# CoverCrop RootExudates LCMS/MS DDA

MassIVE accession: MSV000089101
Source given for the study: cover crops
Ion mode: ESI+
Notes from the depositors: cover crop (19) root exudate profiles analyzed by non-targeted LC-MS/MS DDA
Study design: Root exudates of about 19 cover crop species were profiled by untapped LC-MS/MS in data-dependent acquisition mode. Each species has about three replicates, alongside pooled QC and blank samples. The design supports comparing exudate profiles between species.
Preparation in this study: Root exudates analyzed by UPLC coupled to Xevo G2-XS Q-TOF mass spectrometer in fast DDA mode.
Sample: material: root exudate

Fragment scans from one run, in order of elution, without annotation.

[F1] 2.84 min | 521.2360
503.251 (100), 157.110 (52), 281.109 (24), 144.084 (24), 177.055 (19), 217.101 (18), 324.179 (18), 281.095 (16), 504.266 (16), 129.113 (15), 473.245 (11), 195.065 (10), 242.108 (9), 131.128 (8), 350.133 (8), 352.160 (7), 504.250 (7), 438.213 (7), 450.235 (6), 175.124 (6), 325.114 (6), 325.197 (6), 406.214 (6), 110.075 (6), 260.199 (5), 495.281 (5), 521.228 (5), 177.068 (5)

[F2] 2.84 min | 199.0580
154.066 (100), 155.073 (12), 127.051 (12), 141.055 (12), 155.082 (11), 182.061 (10), 127.061 (9), 156.082 (9), 128.042 (8), 130.065 (8), 141.045 (7), 171.090 (5), 128.062 (5), 123.077 (5), 129.060 (4), 125.091 (4), 142.050 (4), 116.066 (3), 172.073 (3), 114.036 (3), 117.064 (3), 143.057 (3), 107.062 (3), 171.102 (3), 129.067 (3), 117.939 (3), 72.081 (3), 145.089 (3)

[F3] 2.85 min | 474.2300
242.151 (100), 86.096 (54), 131.118 (34), 144.084 (34), 86.101 (31), 229.119 (26), 129.108 (21), 225.121 (21), 134.047 (21), 116.036 (19), 84.084 (18), 343.166 (16), 225.131 (16), 242.164 (15), 226.127 (14), 217.100 (14), 200.139 (14), 236.168 (13), 409.205 (13), 208.100 (13), 180.090 (12), 398.146 (12), 217.091 (12), 222.049 (12), 144.079 (11), 170.080 (11), 132.085 (11), 136.076 (11)

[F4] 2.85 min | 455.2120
144.079 (100), 217.102 (45), 144.087 (39), 217.092 (34), 181.049 (13), 120.080 (12), 334.069 (12), 128.079 (10), 91.063 (10), 373.157 (10), 240.153 (9), 108.063 (9), 194.105 (9), 278.135 (9), 130.086 (9), 133.081 (8), 206.066 (8), 313.115 (8), 110.072 (8), 175.123 (8), 169.138 (7), 207.161 (7), 174.091 (7), 231.104 (7), 165.057 (7), 218.105 (7), 229.120 (7), 174.054 (7)

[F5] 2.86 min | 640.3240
640.325 (100), 478.213 (43), 144.082 (31), 156.081 (31), 325.131 (30), 213.122 (29), 425.092 (27), 605.158 (26), 316.810 (25), 124.115 (25), 218.100 (25), 569.347 (25), 178.058 (24), 422.168 (24), 257.083 (23), 466.235 (23), 233.054 (22), 321.762 (22), 525.286 (22), 384.150 (21), 492.195 (20), 479.253 (19), 176.071 (19), 353.225 (19), 387.206 (19), 543.270 (19), 211.070 (18), 128.072 (17)

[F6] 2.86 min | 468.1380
177.068 (100), 179.080 (66), 134.062 (62), 133.042 (53), 178.056 (40), 206.048 (28), 177.060 (27), 217.101 (21), 223.076 (20), 146.061 (19), 315.108 (18), 205.060 (17), 179.088 (17), 209.100 (16), 274.192 (15), 116.069 (15), 192.125 (15), 178.072 (14), 438.215 (14), 178.046 (13), 192.072 (13), 177.082 (13), 114.102 (12), 451.230 (12), 126.137 (12), 208.102 (12), 120.078 (12), 136.078 (11)

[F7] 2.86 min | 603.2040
217.096 (100), 144.078 (54), 144.086 (32), 360.203 (17), 603.201 (16), 175.120 (14), 544.962 (14), 585.183 (11), 379.168 (11), 275.053 (9), 456.910 (9), 199.048 (8), 351.088 (8), 517.832 (8), 201.128 (8), 353.131 (8), 465.705 (8), 402.141 (7), 523.225 (7), 344.120 (7), 471.218 (7), 218.104 (7), 383.115 (7), 442.151 (7), 275.067 (6), 576.304 (6), 115.048 (6), 255.115 (6)

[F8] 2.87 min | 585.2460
217.099 (100), 144.080 (45), 145.086 (9), 244.124 (7), 282.103 (6), 290.203 (6), 385.176 (5), 223.120 (5), 145.094 (5), 201.092 (5), 269.170 (5), 585.240 (5), 242.997 (5), 292.117 (5), 343.120 (5), 80.047 (4), 325.114 (4), 208.071 (4), 218.096 (4), 386.202 (4), 400.206 (4), 114.057 (4), 207.065 (4), 567.214 (4), 154.064 (4), 310.170 (4), 371.187 (4), 384.188 (4)

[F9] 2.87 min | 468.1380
177.070 (100), 179.083 (87), 134.056 (56), 178.052 (43), 133.045 (41), 206.042 (39), 146.058 (33), 175.119 (32), 405.173 (25), 179.093 (24), 113.039 (23), 223.070 (23), 241.092 (20), 262.078 (18), 263.193 (18), 139.079 (18), 110.076 (18), 133.039 (17), 148.049 (17), 137.066 (16), 199.107 (16), 143.079 (15), 130.045 (15), 207.096 (15), 187.037 (15), 191.076 (15), 396.211 (15), 254.172 (14)

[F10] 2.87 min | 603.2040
217.100 (100), 144.088 (65), 144.077 (29), 175.117 (27), 383.110 (23), 180.108 (16), 175.124 (15), 377.763 (15), 531.267 (13), 457.184 (12), 581.740 (12), 586.334 (12), 261.127 (11), 586.200 (11), 203.105 (11), 246.101 (11), 477.288 (11), 342.225 (11), 229.095 (10), 451.119 (10), 459.250 (10), 496.242 (10), 547.176 (10), 260.120 (10), 354.378 (10), 599.785 (10), 188.081 (9), 341.114 (9)

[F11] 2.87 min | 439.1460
156.080 (100), 210.093 (37), 256.102 (34), 261.708 (26), 262.193 (24), 70.070 (24), 355.220 (23), 175.121 (20), 210.109 (19), 127.038 (18), 211.104 (17), 218.082 (16), 349.168 (16), 206.102 (16), 210.084 (15), 174.835 (15), 435.224 (15), 175.064 (14), 212.103 (14), 163.044 (13), 91.058 (13), 143.125 (13), 120.083 (13), 257.012 (12), 271.020 (12), 150.082 (12), 278.151 (12), 175.053 (12)

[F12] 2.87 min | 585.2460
217.098 (100), 144.080 (73), 576.361 (27), 144.088 (26), 568.290 (21), 585.252 (17), 199.027 (17), 207.078 (17), 435.769 (16), 116.078 (16), 568.241 (15), 270.145 (14), 214.065 (14), 175.123 (13), 156.080 (13), 339.250 (12), 389.057 (12), 271.066 (11), 308.045 (11), 354.078 (11), 145.079 (11), 441.068 (11), 554.768 (11), 211.117 (10), 424.181 (10), 157.093 (9), 199.119 (9), 423.196 (9)

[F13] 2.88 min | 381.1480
207.066 (100), 189.092 (26), 175.120 (20), 175.038 (17), 177.055 (13), 351.145 (12), 149.018 (11), 149.027 (10), 189.084 (9), 251.097 (8), 188.087 (7), 119.054 (7), 147.048 (6), 208.068 (5), 145.060 (5), 220.114 (4), 110.081 (4), 130.048 (3), 116.071 (3), 168.002 (3), 120.082 (3), 141.002 (3), 283.181 (3), 346.152 (3), 146.057 (3), 315.137 (2), 162.070 (2), 146.063 (2)

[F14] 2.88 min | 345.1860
183.066 (100), 300.197 (93), 172.066 (91), 180.136 (84), 86.095 (70), 213.085 (62), 175.129 (61), 188.109 (61), 123.048 (57), 158.094 (56), 144.084 (54), 129.104 (53), 130.053 (50), 216.124 (50), 145.097 (49), 300.211 (47), 299.133 (47), 175.119 (39), 70.062 (39), 240.094 (39), 300.180 (39), 217.091 (38), 144.076 (37), 143.070 (36), 323.155 (35), 104.109 (34), 140.072 (34), 201.129 (34)

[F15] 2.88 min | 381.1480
207.065 (100), 189.095 (27), 149.023 (21), 175.042 (19), 208.069 (15), 149.032 (12), 189.085 (12), 175.117 (11), 188.081 (8), 147.047 (8), 161.073 (7), 219.070 (7), 172.071 (6), 172.061 (6), 150.029 (6), 177.061 (5), 175.128 (4), 173.128 (4), 351.143 (4), 116.070 (3), 251.089 (3), 110.076 (3), 162.083 (3), 146.066 (3), 207.087 (3), 208.082 (3), 205.057 (3), 96.087 (3)

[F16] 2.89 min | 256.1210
139.059 (100), 130.051 (68), 167.058 (38), 198.114 (36), 109.101 (30), 211.097 (25), 110.073 (25), 123.090 (22), 167.051 (22), 150.133 (21), 135.081 (16), 119.086 (15), 107.090 (15), 120.087 (15), 154.086 (14), 127.036 (14), 199.112 (14), 178.132 (12), 150.126 (12), 111.029 (12), 95.081 (11), 105.067 (11), 112.035 (11), 153.052 (10), 211.052 (10), 198.104 (10), 155.089 (10), 154.072 (9)

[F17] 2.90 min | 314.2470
240.197 (100), 297.254 (83), 222.188 (81), 279.244 (60), 112.112 (52), 296.095 (37), 70.065 (34), 112.119 (31), 133.102 (25), 298.257 (21), 224.107 (19), 296.086 (17), 84.080 (15), 297.103 (14), 252.102 (14), 215.142 (13), 215.153 (13), 169.134 (12), 72.086 (11), 297.273 (11), 196.106 (10), 182.052 (9), 223.187 (9), 98.063 (9), 155.095 (9), 239.216 (9), 180.133 (9), 298.270 (9)

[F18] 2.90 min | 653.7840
430.281 (100), 621.797 (83), 622.304 (59), 621.816 (25), 207.068 (22), 268.082 (21), 181.087 (21), 109.033 (18), 225.082 (18), 129.107 (17), 559.278 (15), 466.238 (15), 644.788 (14), 608.283 (13), 181.097 (12), 616.781 (12), 432.283 (12), 615.778 (11), 457.248 (11), 186.129 (10), 645.786 (10), 207.059 (10), 633.251 (10), 217.115 (10), 559.249 (10), 431.288 (9), 190.053 (9), 492.123 (8)

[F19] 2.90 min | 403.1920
201.123 (100), 86.097 (41), 143.119 (37), 201.136 (29), 159.076 (27), 139.083 (19), 240.068 (19), 227.177 (18), 187.109 (18), 397.242 (17), 296.077 (16), 183.058 (16), 323.118 (16), 274.139 (15), 367.239 (14), 175.121 (14), 189.070 (14), 207.067 (13), 132.104 (13), 139.073 (13), 156.109 (12), 110.070 (12), 157.103 (12), 248.089 (12), 114.104 (11), 141.104 (11), 171.115 (11), 186.127 (11)

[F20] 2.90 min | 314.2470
112.113 (100), 240.196 (88), 297.248 (62), 70.066 (61), 215.141 (49), 297.261 (48), 84.082 (46), 296.099 (45), 222.185 (44), 169.136 (41), 296.086 (38), 279.244 (33), 222.194 (29), 133.100 (28), 215.154 (28), 112.120 (25), 224.111 (23), 182.051 (22), 296.268 (19), 123.081 (18), 151.111 (17), 297.100 (16), 298.253 (16), 72.082 (16), 215.128 (16), 114.101 (15), 81.071 (15), 286.132 (15)

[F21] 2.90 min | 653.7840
621.796 (100), 268.088 (76), 430.287 (60), 621.814 (46), 181.085 (44), 207.069 (39), 622.308 (38), 431.286 (27), 608.295 (26), 124.044 (22), 559.257 (22), 552.769 (21), 622.826 (20), 440.144 (19), 225.075 (17), 474.142 (17), 129.102 (16), 602.298 (16), 370.135 (14), 225.085 (14), 597.309 (14), 311.041 (12), 457.153 (12), 610.218 (12), 633.300 (12), 443.252 (12), 493.219 (12), 619.077 (12)

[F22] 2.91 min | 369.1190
119.016 (100), 130.050 (67), 122.098 (42), 119.023 (39), 175.037 (36), 234.118 (29), 207.071 (28), 190.163 (17), 248.061 (15), 119.049 (13), 175.052 (11), 207.059 (11), 208.171 (10), 158.105 (10), 130.062 (9), 208.183 (8), 202.053 (8), 309.091 (7), 346.208 (7), 129.034 (6), 190.153 (6), 324.193 (6), 148.124 (5), 221.086 (5), 253.030 (5), 286.130 (5), 131.089 (5), 136.112 (5)

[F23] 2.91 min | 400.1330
126.056 (100), 91.055 (88), 145.050 (87), 108.048 (86), 113.061 (81), 127.040 (71), 269.108 (68), 225.172 (60), 130.052 (57), 102.056 (56), 148.060 (42), 88.040 (32), 288.198 (30), 175.124 (29), 229.122 (28), 109.029 (25), 130.061 (23), 108.037 (21), 257.135 (20), 148.068 (19), 126.064 (18), 87.054 (18), 178.085 (17), 173.095 (17), 383.152 (17), 169.053 (16), 256.092 (16), 263.074 (16)

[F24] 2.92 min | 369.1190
119.016 (100), 190.161 (80), 207.066 (71), 130.048 (56), 130.057 (43), 175.036 (41), 175.048 (34), 208.170 (34), 122.097 (32), 207.078 (25), 122.106 (19), 324.189 (16), 208.082 (16), 176.045 (16), 130.091 (15), 148.114 (15), 159.128 (14), 234.126 (14), 346.145 (14), 122.090 (13), 208.163 (13), 85.034 (13), 119.051 (12), 131.093 (11), 309.138 (11), 114.099 (11), 195.097 (10), 234.110 (10)

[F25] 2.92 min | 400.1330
126.056 (100), 108.046 (89), 225.173 (65), 113.060 (61), 145.049 (58), 91.057 (54), 102.055 (46), 127.037 (38), 148.062 (36), 88.043 (34), 91.051 (33), 109.030 (25), 269.114 (25), 173.091 (25), 184.078 (24), 257.116 (24), 272.110 (24), 88.036 (23), 269.103 (22), 127.061 (21), 130.048 (21), 84.044 (20), 116.070 (19), 184.067 (17), 239.127 (17), 164.038 (17), 242.195 (17), 303.134 (16)

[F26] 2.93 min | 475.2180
221.085 (100), 86.098 (39), 229.118 (36), 231.104 (24), 201.129 (23), 201.118 (20), 261.148 (17), 175.122 (14), 215.136 (14), 314.279 (14), 198.120 (13), 391.175 (12), 231.090 (10), 410.244 (9), 232.095 (9), 216.114 (9), 115.118 (9), 283.256 (9), 140.082 (8), 330.146 (8), 243.138 (8), 230.103 (7), 314.125 (7), 314.302 (7), 120.065 (7), 137.077 (7), 148.063 (7), 247.122 (7)

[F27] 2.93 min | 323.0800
167.072 (100), 129.048 (66), 160.075 (34), 193.050 (31), 145.053 (19), 163.038 (15), 218.123 (15), 128.055 (13), 132.020 (12), 266.177 (10), 130.049 (10), 166.081 (10), 129.058 (10), 117.055 (10), 162.099 (9), 70.065 (9), 306.179 (9), 119.088 (9), 207.067 (8), 236.138 (8), 224.108 (8), 61.028 (7), 116.098 (7), 129.004 (7), 107.048 (7), 187.010 (7), 234.151 (7), 101.018 (7)

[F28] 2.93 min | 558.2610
251.092 (100), 398.200 (36), 425.226 (35), 301.185 (29), 330.138 (29), 230.111 (26), 212.107 (25), 514.230 (22), 230.122 (20), 330.153 (18), 443.240 (18), 252.099 (17), 358.134 (17), 398.260 (15), 159.077 (15), 486.766 (14), 443.225 (13), 227.120 (13), 541.279 (12), 188.082 (12), 195.079 (12), 295.092 (12), 198.088 (12), 381.179 (12), 114.092 (12), 541.259 (12), 129.102 (11), 285.156 (11)

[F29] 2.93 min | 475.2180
221.085 (100), 231.099 (50), 243.130 (37), 233.109 (35), 201.133 (34), 221.072 (31), 261.155 (29), 72.080 (28), 86.095 (28), 187.102 (25), 261.143 (24), 175.115 (22), 296.276 (21), 251.107 (20), 157.108 (20), 395.225 (20), 230.124 (19), 201.123 (19), 364.246 (18), 229.117 (17), 194.107 (17), 199.182 (17), 245.111 (17), 298.141 (17), 220.093 (16), 356.014 (16), 359.164 (16), 86.106 (15)

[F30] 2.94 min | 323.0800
167.070 (100), 129.050 (75), 160.077 (66), 193.047 (42), 117.057 (22), 107.051 (22), 146.057 (17), 145.053 (17), 264.145 (16), 133.110 (16), 306.114 (15), 157.080 (15), 163.043 (14), 130.047 (13), 177.014 (13), 168.075 (12), 177.059 (12), 109.068 (12), 194.080 (12), 246.130 (12), 221.111 (11), 134.099 (11), 95.059 (10), 215.123 (10), 125.095 (10), 133.063 (10), 273.129 (10), 177.114 (10)

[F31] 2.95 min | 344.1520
116.069 (100), 86.096 (93), 70.064 (57), 229.153 (54), 185.098 (52), 129.104 (45), 123.084 (44), 169.085 (42), 216.141 (42), 122.101 (37), 155.104 (37), 112.095 (37), 201.119 (33), 281.205 (31), 114.098 (31), 112.089 (30), 168.990 (30), 114.092 (29), 227.002 (29), 238.111 (28), 179.072 (28), 183.085 (27), 309.149 (27), 144.103 (26), 326.200 (26), 184.106 (25), 172.072 (25), 173.985 (25)

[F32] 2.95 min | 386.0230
105.980 (100), 110.941 (81), 131.046 (47), 175.119 (21), 110.949 (18), 130.054 (15), 130.046 (15), 239.979 (14), 143.048 (14), 211.156 (13), 192.068 (12), 287.115 (11), 136.076 (11), 187.051 (11), 209.002 (10), 217.127 (9), 106.983 (8), 113.034 (8), 217.120 (8), 158.098 (7), 153.982 (7), 155.116 (7), 131.087 (7), 113.068 (7), 143.119 (7), 178.092 (7), 224.168 (7), 237.068 (7)

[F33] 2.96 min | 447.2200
194.111 (100), 194.101 (89), 187.109 (47), 187.148 (35), 86.096 (33), 229.122 (29), 72.080 (25), 298.110 (24), 173.129 (21), 113.072 (18), 215.142 (17), 175.123 (16), 215.099 (16), 195.118 (14), 120.086 (13), 146.058 (13), 170.054 (13), 214.124 (12), 233.153 (11), 349.173 (11), 238.111 (11), 183.064 (10), 183.109 (10), 203.143 (10), 207.263 (10), 159.122 (9), 128.067 (9), 169.098 (9)

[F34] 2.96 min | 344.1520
129.105 (100), 116.071 (96), 86.095 (88), 143.113 (78), 207.081 (75), 122.103 (74), 70.067 (73), 192.111 (62), 141.103 (58), 175.119 (54), 344.156 (54), 200.130 (52), 199.055 (52), 156.104 (50), 137.106 (48), 86.067 (45), 309.156 (43), 86.106 (43), 180.049 (43), 201.122 (43), 300.181 (41), 201.148 (40), 95.061 (39), 124.087 (39), 130.043 (38), 150.150 (38), 170.123 (38), 187.983 (38)

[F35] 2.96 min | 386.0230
105.980 (100), 131.046 (66), 110.941 (33), 105.974 (29), 105.990 (24), 130.046 (22), 70.065 (22), 153.981 (15), 127.043 (13), 164.155 (13), 130.053 (12), 257.160 (12), 145.053 (12), 143.050 (11), 143.117 (11), 242.115 (10), 158.109 (9), 113.038 (9), 262.961 (9), 124.056 (8), 245.024 (8), 239.989 (8), 245.132 (8), 257.005 (8), 155.096 (8), 209.002 (8), 275.022 (7), 84.042 (7)

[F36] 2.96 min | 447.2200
194.104 (100), 201.123 (36), 257.123 (35), 86.100 (35), 187.107 (26), 215.154 (24), 229.123 (23), 287.057 (21), 175.117 (20), 97.031 (20), 215.141 (17), 72.081 (17), 127.042 (17), 101.075 (17), 177.109 (17), 203.109 (16), 253.176 (16), 429.163 (15), 187.143 (15), 147.049 (13), 173.132 (13), 233.149 (13), 403.204 (13), 195.083 (13), 247.124 (13), 110.062 (12), 84.050 (11), 176.129 (11)

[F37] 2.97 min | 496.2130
408.153 (100), 245.129 (95), 207.065 (84), 291.133 (83), 479.213 (63), 478.237 (62), 175.124 (60), 325.110 (57), 175.116 (51), 351.090 (39), 480.220 (39), 213.136 (28), 397.192 (27), 129.100 (25), 350.103 (25), 478.262 (24), 496.207 (23), 274.143 (22), 213.121 (22), 215.059 (21), 407.157 (21), 421.175 (20), 282.158 (19), 326.105 (19), 232.091 (19), 479.240 (18), 201.133 (18), 245.088 (17)

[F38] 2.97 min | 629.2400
188.070 (100), 145.078 (19), 170.063 (11), 261.088 (9), 217.103 (6), 217.091 (6), 189.077 (5)

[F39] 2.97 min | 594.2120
188.071 (100), 145.074 (15), 217.097 (13), 261.087 (10), 145.083 (7), 189.071 (7), 261.097 (5), 449.167 (5), 170.062 (4), 172.060 (4), 175.082 (3), 232.079 (3), 367.167 (3), 146.083 (3), 238.073 (3), 265.191 (3), 199.178 (2), 583.152 (2), 218.093 (2), 279.144 (2), 130.054 (2)

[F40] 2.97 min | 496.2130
291.127 (100), 408.142 (89), 479.218 (85), 175.120 (56), 207.068 (52), 284.142 (44), 325.109 (42), 245.118 (41), 478.238 (34), 245.130 (31), 389.697 (28), 425.185 (26), 351.115 (25), 84.087 (24), 352.114 (22), 291.141 (22), 127.071 (22), 333.110 (20), 407.172 (18), 213.130 (18), 397.176 (18), 324.108 (18), 235.151 (17), 136.076 (17), 201.998 (16), 271.150 (16), 233.110 (16), 351.082 (15)

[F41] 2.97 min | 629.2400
188.071 (100), 145.079 (15), 217.098 (15), 261.087 (15), 189.074 (11), 170.058 (9), 629.248 (6), 170.066 (5), 261.098 (4), 145.069 (3), 262.094 (3), 145.090 (3), 217.110 (3), 175.120 (3), 111.089 (3), 611.223 (2)

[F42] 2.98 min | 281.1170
172.039 (100), 222.112 (58), 109.075 (55), 164.134 (52), 180.062 (48), 263.176 (47), 136.082 (47), 219.034 (44), 203.056 (40), 123.080 (40), 188.111 (40), 138.096 (39), 136.073 (39), 146.032 (37), 135.094 (35), 134.064 (35), 162.130 (33), 204.160 (31), 181.098 (29), 239.069 (28), 175.063 (27), 219.095 (27), 175.119 (26), 193.166 (26), 194.118 (26), 264.170 (25), 95.088 (25), 114.101 (25)

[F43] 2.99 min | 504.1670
283.065 (100), 445.127 (84), 445.111 (84), 170.080 (24), 446.112 (24), 244.128 (20), 283.080 (17), 488.200 (14), 191.080 (13), 487.162 (12), 401.089 (12), 284.073 (11), 438.187 (10), 199.080 (10), 253.131 (9), 416.119 (8), 486.303 (8), 152.069 (8), 211.060 (8), 160.085 (7), 191.067 (7), 253.097 (7), 319.152 (7), 343.128 (7), 373.192 (7), 416.138 (7), 278.152 (6), 122.059 (6)

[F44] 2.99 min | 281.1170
180.067 (100), 136.080 (99), 239.131 (77), 120.083 (75), 136.122 (75), 203.114 (66), 164.096 (65), 135.079 (59), 134.107 (59), 125.080 (55), 178.128 (53), 263.140 (48), 221.119 (47), 172.125 (45), 179.113 (44), 162.057 (43), 195.119 (43), 204.116 (43), 221.170 (43), 148.077 (41), 202.053 (41), 84.043 (38), 189.069 (38), 200.105 (38), 192.162 (37), 135.015 (37), 140.046 (37), 107.089 (37)

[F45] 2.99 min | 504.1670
445.119 (100), 283.067 (36), 445.138 (36), 152.072 (34), 170.079 (30), 170.087 (29), 487.166 (26), 187.040 (24), 284.068 (24), 319.676 (23), 146.066 (22), 261.126 (22), 279.130 (19), 446.120 (18), 318.100 (18), 458.285 (18), 283.078 (17), 127.042 (17), 176.072 (17), 120.086 (15), 256.131 (15), 199.131 (14), 235.109 (14), 284.054 (14), 341.201 (13), 171.079 (13), 91.056 (13), 302.120 (12)

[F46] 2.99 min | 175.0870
70.065 (100), 94.069 (87), 160.070 (64), 91.059 (49), 133.053 (42), 89.040 (41), 94.062 (32), 160.120 (29), 146.100 (26), 160.059 (25), 161.129 (25), 119.051 (24), 117.060 (23), 105.068 (23), 91.053 (22), 120.081 (22), 160.109 (20), 101.044 (19), 79.053 (17), 103.057 (16), 131.078 (16), 132.080 (16), 135.103 (14), 117.053 (14), 160.049 (14), 134.098 (13), 92.053 (13), 148.079 (13)

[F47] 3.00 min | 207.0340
91.055 (100), 119.049 (58), 149.023 (38), 118.041 (37), 147.045 (29), 107.051 (22), 121.032 (22), 108.081 (19), 148.111 (18), 192.045 (17), 89.040 (17), 101.041 (15), 79.055 (14), 132.021 (14), 84.960 (13), 65.041 (13), 90.048 (12), 135.043 (11), 150.094 (11), 108.049 (10), 105.034 (10), 136.052 (9), 104.027 (9), 174.033 (8), 177.018 (8), 146.040 (7), 117.033 (7), 134.101 (6)

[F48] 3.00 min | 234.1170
188.145 (100), 159.107 (52), 160.112 (17), 160.122 (12), 189.148 (11), 173.120 (9), 158.098 (8), 121.089 (8), 122.096 (7), 120.085 (6), 216.137 (6), 108.080 (6), 136.063 (5), 164.111 (4), 145.089 (4), 136.070 (4), 146.094 (4), 172.109 (4), 219.080 (4), 174.122 (4), 152.068 (3), 134.062 (3), 80.055 (3), 146.102 (3), 131.077 (3), 172.122 (3), 135.089 (3), 160.101 (3)

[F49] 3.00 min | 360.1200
221.118 (100), 137.061 (86), 86.096 (56), 179.072 (53), 197.130 (25), 314.135 (24), 179.067 (22), 314.153 (21), 177.096 (21), 342.132 (19), 316.156 (19), 199.186 (19), 161.066 (18), 86.104 (17), 221.130 (17), 175.114 (17), 133.102 (14), 131.087 (14), 150.060 (13), 161.091 (13), 297.128 (13), 236.082 (13), 239.130 (13), 195.099 (13), 315.156 (12), 258.109 (12), 344.252 (11), 201.126 (11)

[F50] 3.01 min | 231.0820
144.046 (100), 121.088 (92), 130.068 (70), 174.091 (66), 118.067 (66), 158.096 (56), 143.070 (25), 131.074 (23), 154.069 (20), 134.102 (20), 143.078 (20), 214.129 (20), 145.083 (19), 144.086 (19), 144.078 (19), 186.129 (19), 146.099 (18), 145.075 (17), 216.102 (16), 217.086 (12), 146.058 (12), 146.088 (11), 154.062 (10), 155.074 (10), 153.073 (9), 159.104 (9), 170.096 (9), 168.078 (9)

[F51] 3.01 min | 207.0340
91.054 (100), 149.025 (39), 119.051 (38), 108.083 (29), 147.045 (25), 118.046 (20), 132.021 (18), 121.029 (16), 192.043 (15), 105.035 (13), 101.043 (13), 84.961 (13), 149.032 (12), 104.028 (12), 177.016 (12), 164.046 (12), 135.046 (12), 146.037 (12), 89.038 (11), 107.049 (11), 134.040 (11), 117.035 (10), 118.039 (10), 150.093 (9), 120.081 (9), 65.039 (9), 129.039 (7), 174.034 (7)
